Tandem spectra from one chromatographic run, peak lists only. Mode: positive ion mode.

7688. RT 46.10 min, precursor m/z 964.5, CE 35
406.3:2.25;424.3:8.04;425.3:2.54;732.4:4.69;733.5:2.01;774.6:2.32;860.5:2.03;920.5:100.00;921.5:57.23

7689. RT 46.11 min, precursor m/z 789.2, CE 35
273.1:7.18;309.1:43.12;319.1:100.00;351.3:5.35;360.3:5.65;480.1:6.74;481.0:20.87;518.1:5.06;561.9:13.42;594.2:6.52
609.1:8.65;622.4:4.92;627.3:10.34;643.1:4.88;650.2:11.73;652.2:5.35;673.9:4.96;681.4:6.30;684.3:7.07;692.5:7.38
699.3:7.45;744.3:5.87;752.3:6.47;756.8:6.25;770.1:19.29;771.2:30.86;772.9:7.82;779.5:6.32

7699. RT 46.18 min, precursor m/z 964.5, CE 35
406.3:2.41;424.4:10.04;425.4:2.33;732.5:5.03;733.4:2.04;774.4:2.64;860.5:2.08;920.5:100.00;921.5:60.11

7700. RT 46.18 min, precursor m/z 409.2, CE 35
161.9:5.03;214.0:5.87;229.1:4.44;234.6:5.77;251.2:13.99;252.2:14.01;293.2:5.93;318.9:7.70;320.8:6.71;328.6:16.19
335.5:5.97;346.2:7.00;349.4:4.34;355.1:11.72;363.3:7.04;365.3:8.69;373.0:7.34;374.4:6.48;376.6:7.39;377.5:6.89
379.0:4.93;391.1:100.00;392.1:72.51;393.3:9.88;394.3:9.17;400.1:45.14;403.4:8.69;409.3:4.74

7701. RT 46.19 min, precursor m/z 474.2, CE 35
165.0:2.58;179.0:2.36;222.1:34.96;226.0:2.24;236.1:2.47;252.0:4.24;294.2:2.46;301.2:66.16;312.3:7.79;327.0:7.51
345.1:60.11;381.1:10.88;399.1:3.87;402.4:9.63;420.3:4.66;430.1:100.00;438.3:12.19;456.2:83.15;457.2:7.86

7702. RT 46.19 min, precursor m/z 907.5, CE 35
365.3:17.37;392.3:18.10;438.3:27.69;453.1:15.87;467.2:11.88;598.7:10.30;626.7:13.57;630.1:15.92;636.9:11.10;695.0:10.68
718.3:13.66;745.4:15.05;746.3:39.87;747.5:20.19;748.8:13.37;752.8:19.12;760.6:13.06;762.5:63.38;777.9:16.88;778.6:15.95
845.6:11.49;846.7:12.73;848.7:36.21;862.5:20.72;876.4:25.46;879.4:18.18;889.2:100.00;890.4:23.51

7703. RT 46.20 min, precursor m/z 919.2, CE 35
303.0:60.40;465.0:18.49;757.1:100.00

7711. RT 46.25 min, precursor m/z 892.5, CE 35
420.4:3.39;438.4:18.79;439.3:5.11;600.4:2.66;746.4:100.00;747.5:39.99;846.5:3.85;847.6:2.24;860.5:3.50;892.5:17.93

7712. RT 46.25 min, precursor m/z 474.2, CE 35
179.0:3.18;222.1:16.37;226.1:3.06;252.1:3.96;301.1:67.04;312.3:2.76;327.1:3.47;345.2:49.78;355.3:2.59;381.2:8.22
399.2:4.66;402.3:2.97;420.3:3.08;430.1:100.00;438.3:8.20;456.2:53.22;457.3:4.61

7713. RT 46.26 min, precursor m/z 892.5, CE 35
406.3:2.45;420.4:3.05;438.4:25.85;439.3:9.59;746.5:100.00;747.5:64.50;748.5:16.75;846.5:2.43;847.5:2.83;860.5:2.58
892.5:74.56

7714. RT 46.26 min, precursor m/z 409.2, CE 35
126.2:5.17;147.0:3.98;217.1:8.65;231.0:11.97;247.4:4.02;251.0:18.15;252.2:17.64;268.2:4.15;296.5:5.68;320.9:7.14
337.4:5.88;347.2:4.76;352.3:5.04;354.9:9.16;363.3:15.14;364.0:6.29;365.2:6.77;366.4:4.71;368.2:5.55;373.2:13.22
384.0:5.91;386.0:6.29;391.0:100.00;392.1:54.20;393.3:8.75;397.6:7.60;399.7:34.59;400.5:7.06

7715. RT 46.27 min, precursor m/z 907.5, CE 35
267.2:4.89;285.2:4.49;403.3:4.91;410.3:8.56;438.2:7.12;446.6:6.75;554.2:4.67;581.8:4.25;663.3:4.89;670.1:10.53
679.7:5.93;712.7:5.70;720.6:6.59;723.8:4.09;745.3:4.23;746.5:71.58;747.3:6.75;748.4:10.55;761.6:11.93;762.5:100.00
803.3:4.06;836.7:4.67;847.3:4.84;848.1:5.17;871.9:11.58;876.5:6.71;878.7:6.66;889.2:14.01

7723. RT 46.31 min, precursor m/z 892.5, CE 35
406.5:2.46;420.4:2.72;438.4:20.36;439.5:4.87;600.4:2.41;746.5:100.00;747.5:39.65;846.5:3.29;860.6:2.45;892.5:17.50

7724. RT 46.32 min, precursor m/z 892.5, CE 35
406.3:2.44;420.3:3.28;438.3:23.03;439.4:10.33;746.5:100.00;747.4:64.31;748.5:18.01;846.4:2.78;847.5:2.18;860.6:2.97
892.5:65.62

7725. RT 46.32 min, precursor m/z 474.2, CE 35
165.0:2.29;179.0:2.55;222.1:24.32;252.1:3.64;301.2:63.62;327.1:6.18;345.2:53.96;381.1:6.72;399.1:4.84;402.3:2.28
430.1:100.00;438.3:3.54;456.2:51.51;457.4:7.44

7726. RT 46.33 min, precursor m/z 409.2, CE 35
158.1:5.73;207.4:2.94;251.2:17.24;252.2:6.62;270.7:3.81;277.0:5.31;281.2:7.83;291.4:3.71;292.9:3.12;294.4:3.44
317.3:4.08;323.2:8.37;330.6:5.65;333.0:3.41;346.2:4.32;352.6:3.03;354.9:10.80;363.1:10.13;364.2:6.02;365.2:6.79
368.4:5.04;372.3:4.78;373.2:11.63;377.4:6.74;385.5:3.28;391.1:100.00;392.3:39.04;399.8:15.55

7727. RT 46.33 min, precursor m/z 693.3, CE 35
259.0:3.14;301.2:8.91;319.1:14.38;337.2:14.15;643.1:7.54;657.1:8.51;675.2:100.00

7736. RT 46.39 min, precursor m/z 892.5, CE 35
406.3:2.18;420.4:3.44;438.4:21.63;439.4:5.55;600.4:2.42;746.5:100.00;747.5:42.58;846.5:3.36;860.5:2.95;861.4:2.08
892.5:16.85

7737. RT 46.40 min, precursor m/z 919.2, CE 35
302.4:4.63;303.0:61.43;465.0:22.08;757.1:100.00

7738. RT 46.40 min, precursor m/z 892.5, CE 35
392.4:2.43;406.4:2.40;420.3:3.95;438.4:25.37;439.4:13.12;440.4:2.09;746.5:100.00;747.4:83.40;748.5:24.74;846.4:3.90
847.5:3.26;860.5:3.81;861.6:2.85;892.5:71.34

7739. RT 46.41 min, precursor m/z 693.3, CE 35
259.1:4.53;301.1:5.73;319.2:14.99;337.2:15.49;643.0:6.46;657.1:11.02;661.2:2.39;674.6:10.54;675.3:100.00

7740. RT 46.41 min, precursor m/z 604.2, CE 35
314.1:2.03;315.2:2.43;338.2:16.08;586.2:100.00

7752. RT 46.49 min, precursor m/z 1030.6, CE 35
414.3:4.09;868.3:3.89;884.5:2.47;1012.5:100.00;1013.6:6.04

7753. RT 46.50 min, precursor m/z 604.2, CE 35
315.1:2.76;338.2:12.23;412.2:3.09;499.1:2.19;586.1:100.00;587.1:2.20

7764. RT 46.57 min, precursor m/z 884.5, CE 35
396.4:2.13;397.4:2.37;415.4:2.58;867.5:100.00;868.5:52.15

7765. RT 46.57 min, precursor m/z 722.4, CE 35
253.2:2.51;704.5:100.00;705.5:6.67

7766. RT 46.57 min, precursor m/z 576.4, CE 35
253.2:8.89;271.3:2.52;396.4:2.26;558.4:100.00;559.5:9.77

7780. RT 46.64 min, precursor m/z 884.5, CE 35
397.4:2.17;415.4:2.58;867.5:100.00;868.5:36.01

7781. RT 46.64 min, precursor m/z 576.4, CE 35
253.1:8.46;271.2:2.59;558.4:100.00;559.5:9.07

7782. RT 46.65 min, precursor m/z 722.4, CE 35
253.2:2.32;396.4:2.06;704.5:100.00;705.5:8.03

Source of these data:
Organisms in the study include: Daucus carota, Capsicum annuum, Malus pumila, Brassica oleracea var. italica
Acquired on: LTQ-FT (Thermo Fisher Scientific)
This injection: organism: Solanum melongena; tissue: fruit; isolate: KDRI2022_SE62_KP006
Title: LC-MS analysis of 15 vegetables and fruits
Repository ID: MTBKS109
